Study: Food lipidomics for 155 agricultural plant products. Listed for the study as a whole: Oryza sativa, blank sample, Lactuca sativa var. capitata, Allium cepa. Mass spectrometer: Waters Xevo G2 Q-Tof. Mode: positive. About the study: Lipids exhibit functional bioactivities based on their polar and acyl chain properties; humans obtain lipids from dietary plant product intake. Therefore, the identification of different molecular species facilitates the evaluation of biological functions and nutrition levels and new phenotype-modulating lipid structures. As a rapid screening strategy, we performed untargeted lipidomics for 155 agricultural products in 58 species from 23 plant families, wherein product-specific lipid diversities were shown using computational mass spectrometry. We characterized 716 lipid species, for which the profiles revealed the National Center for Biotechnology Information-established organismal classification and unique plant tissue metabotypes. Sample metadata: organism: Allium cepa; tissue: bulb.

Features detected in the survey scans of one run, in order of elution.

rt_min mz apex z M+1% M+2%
6.88 338.346 6.3e2 - - -
6.88 872.574 4.4e2 - - -
6.88 573.503 3.3e2 - - -
6.88 279.160 4.0e2 - - -
6.88 906.240 3.3e2 - - -
6.88 710.477 9.2e2 1 34 64
6.88 893.542 4.9e2 - - -
6.88 573.482 3.7e2 - - -
6.88 864.653 3.1e2 - - -
6.89 190.958 9.5e2 - - -
6.89 782.558 5.2e2 - - -
6.89 786.588 5.1e2 - - -
6.89 715.427 3.7e2 - - -
6.90 859.697 3.2e2 - - -
6.90 872.709 5.0e2 - - -
6.91 782.569 4.9e2 1 45 -
6.91 690.504 6.3e2 - - -
6.92 190.957 7.7e2 - - -
6.92 188.954 6.8e2 - - -
6.92 758.582 4.9e2 - - -
6.92 129.104 4.0e2 - - -
6.92 1062.849 9.6e2 1 44 -
6.92 170.127 9.1e2 - - -
6.92 784.574 3.9e2 - - -
6.92 712.488 5.7e2 1 46 -
6.92 427.373 3.4e2 - - -
6.93 912.766 6.7e2 - - -
6.93 872.584 4.0e2 - - -
6.93 864.616 4.2e2 - - -
6.93 207.158 4.0e2 - - -
6.93 714.513 3.8e2 1 35 -
6.94 783.557 3.8e2 - - -
6.94 858.697 3.3e2 - - -
6.94 660.596 5.2e2 - - -
6.94 893.534 3.8e2 - - -
6.94 785.580 2.8e2 - - -
6.95 695.462 4.4e2 - - -
6.95 760.578 3.9e2 - - -
6.95 689.473 3.8e2 - - -
6.95 786.592 4.9e2 1 51 -
6.95 714.483 3.4e2 - - -
6.95 710.473 6.9e2 - - -
6.95 573.484 3.2e2 - - -
6.96 874.634 5.5e2 - - -
6.96 711.495 3.8e2 - - -
6.97 891.766 6.5e2 - - -
6.97 872.583 5.8e2 - - -
6.97 199.168 3.3e2 - - -
6.97 760.601 3.0e2 - - -
6.98 689.496 5.7e2 - - -
6.98 782.557 3.4e2 - - -
6.98 207.158 2.9e2 - - -
6.98 849.305 5.0e2 - - -
6.98 760.565 3.3e2 - - -
6.99 149.027 9.3e2 - - -
6.99 338.342 8.0e2 - - -
6.99 661.600 5.6e2 - - -
6.99 846.319 4.5e2 - - -
6.99 171.150 4.1e2 - - -
6.99 761.580 3.4e2 - - -
6.99 849.289 2.8e2 - - -
7.00 846.282 7.1e2 - - -
7.00 1064.881 3.0e2 - - -
7.01 111.092 3.0e2 - - -
7.01 784.578 5.4e2 - - -
7.01 717.432 3.6e2 - - -
7.01 916.788 3.0e2 1 67 -
7.01 758.566 5.4e2 1 39 102
7.01 693.447 4.9e2 - - -
7.01 241.202 4.4e2 - - -
7.01 671.456 3.5e2 - - -
7.01 1065.901 3.1e2 - - -
7.01 279.162 3.1e2 - - -
7.02 129.109 4.6e2 - - -
7.03 871.573 6.5e2 - - -
7.03 1065.864 7.6e2 - - -
7.03 871.548 6.9e2 - - -
7.03 1038.834 3.2e2 - - -
7.04 392.285 6.9e2 - - -
7.04 1081.886 4.5e2 - - -
7.04 714.510 4.1e2 - - -
7.04 694.461 3.7e2 - - -
7.04 767.644 3.2e2 - - -
7.04 170.129 8.7e2 - - -
7.04 893.537 5.2e2 - - -
7.05 892.530 3.3e2 - - -
7.05 419.311 2.9e2 - - -
7.05 1086.845 2.8e2 - - -
7.05 118.087 2.8e2 - - -
7.05 889.774 2.9e2 - - -
7.05 171.146 2.8e2 - - -
7.06 722.665 6.0e2 - - -
7.06 710.462 5.7e2 - - -
7.06 714.502 5.2e2 - - -
7.06 715.404 3.1e2 - - -
7.06 716.504 2.8e2 - - -
7.06 888.716 4.1e2 - - -
7.06 695.463 3.8e2 - - -
7.06 760.576 3.2e2 - - -
7.07 872.558 4.1e2 - - -
7.07 1081.916 3.8e2 - - -
7.07 209.084 2.9e2 - - -
7.08 812.658 9.0e2 - - -
7.08 710.475 7.4e2 1 58 -
7.08 688.476 6.4e2 - - -
7.08 690.504 8.7e2 - - -
7.08 241.206 4.9e2 - - -
7.08 760.592 3.4e2 - - -
7.09 912.765 4.3e2 - - -
7.09 111.093 3.0e2 - - -
7.10 693.451 4.7e2 - - -
7.11 784.589 4.4e2 - - -
7.11 711.460 3.7e2 - - -
7.11 751.657 5.4e2 - - -
7.11 1468.033 5.0e2 - - -
7.11 1081.882 3.0e2 - - -
7.12 392.286 5.0e2 - - -
7.12 691.514 3.3e2 - - -
7.12 536.434 3.3e2 1 54 -
7.12 111.088 2.7e2 - - -
7.12 1107.908 3.7e2 - - -
7.13 689.477 5.2e2 - - -
7.13 689.511 3.9e2 - - -
7.13 892.734 3.5e2 - - -
7.13 871.749 2.8e2 - - -
7.13 167.032 6.3e2 - - -
7.13 574.482 4.9e2 - - -
7.13 714.521 3.7e2 - - -
7.14 338.341 4.8e2 - - -
7.14 1090.873 4.4e2 1 99 -
7.14 575.511 3.9e2 - - -
7.14 738.662 3.2e2 - - -
7.14 858.532 2.9e2 - - -
7.14 750.638 5.6e2 - - -
7.15 891.745 9.4e2 - - -
7.15 784.581 7.2e2 - - -
7.16 1467.030 6.5e2 - - -
7.16 1087.825 3.8e2 - - -
7.16 871.563 7.8e2 - - -
7.16 1082.873 7.1e2 - - -
7.16 1081.888 6.2e2 - - -
7.16 171.153 3.5e2 - - -
7.16 871.583 6.5e2 - - -
7.16 693.441 5.5e2 - - -
7.16 888.774 4.5e2 - - -
7.16 241.202 2.9e2 - - -
7.16 914.778 2.8e2 - - -
7.17 890.719 8.6e2 - - -
7.17 759.579 5.9e2 - - -
7.17 392.294 3.8e2 - - -
7.17 671.458 3.8e2 1 37 -
7.17 690.514 3.6e2 - - -
7.17 1086.851 6.1e2 - - -
7.17 759.564 3.4e2 - - -
7.18 1467.994 4.1e2 - - -
7.18 169.136 3.3e2 - - -
7.18 1467.009 2.9e2 - - -
7.18 714.493 4.9e2 - - -
7.18 1066.877 4.5e2 - - -
7.19 689.489 7.8e2 - - -
7.19 207.162 3.6e2 - - -
7.19 784.596 3.0e2 - - -
7.19 712.487 6.4e2 - - -
7.19 890.731 5.4e2 - - -
7.19 760.587 6.0e2 - - -
7.20 392.287 5.0e2 - - -
7.20 710.442 3.4e2 - - -
7.20 888.757 3.0e2 - - -
7.20 1086.838 2.7e2 - - -
7.20 1081.868 4.3e2 - - -
7.20 130.053 4.2e2 - - -
7.20 199.159 3.1e2 - - -
7.20 691.510 3.1e2 - - -
7.20 783.568 2.9e2 - - -
7.21 338.348 3.9e2 - - -
7.21 397.375 3.0e2 - - -
7.21 395.366 3.0e2 - - -
7.21 871.581 5.8e2 - - -
7.21 118.087 4.2e2 - - -
7.21 1081.894 3.6e2 - - -
7.22 971.598 5.9e2 - - -
7.22 427.378 3.4e2 - - -
7.22 573.488 3.4e2 - - -
7.22 973.613 7.8e2 - - -
7.22 279.160 4.7e2 - - -
7.22 693.454 4.5e2 - - -
7.23 689.503 9.2e2 - - -
7.23 786.594 4.4e2 - - -
7.23 1082.892 3.4e2 - - -
7.23 279.156 6.6e2 - - -
7.23 758.545 6.2e2 - - -
7.23 129.103 4.2e2 - - -
7.23 972.601 3.4e2 - - -
7.23 691.504 2.8e2 - - -
7.23 338.345 4.3e2 - - -
7.23 695.458 3.6e2 - - -
7.24 712.489 7.9e2 - - -
7.24 784.585 3.5e2 - - -
7.24 536.437 2.9e2 - - -
7.24 171.156 3.4e2 - - -
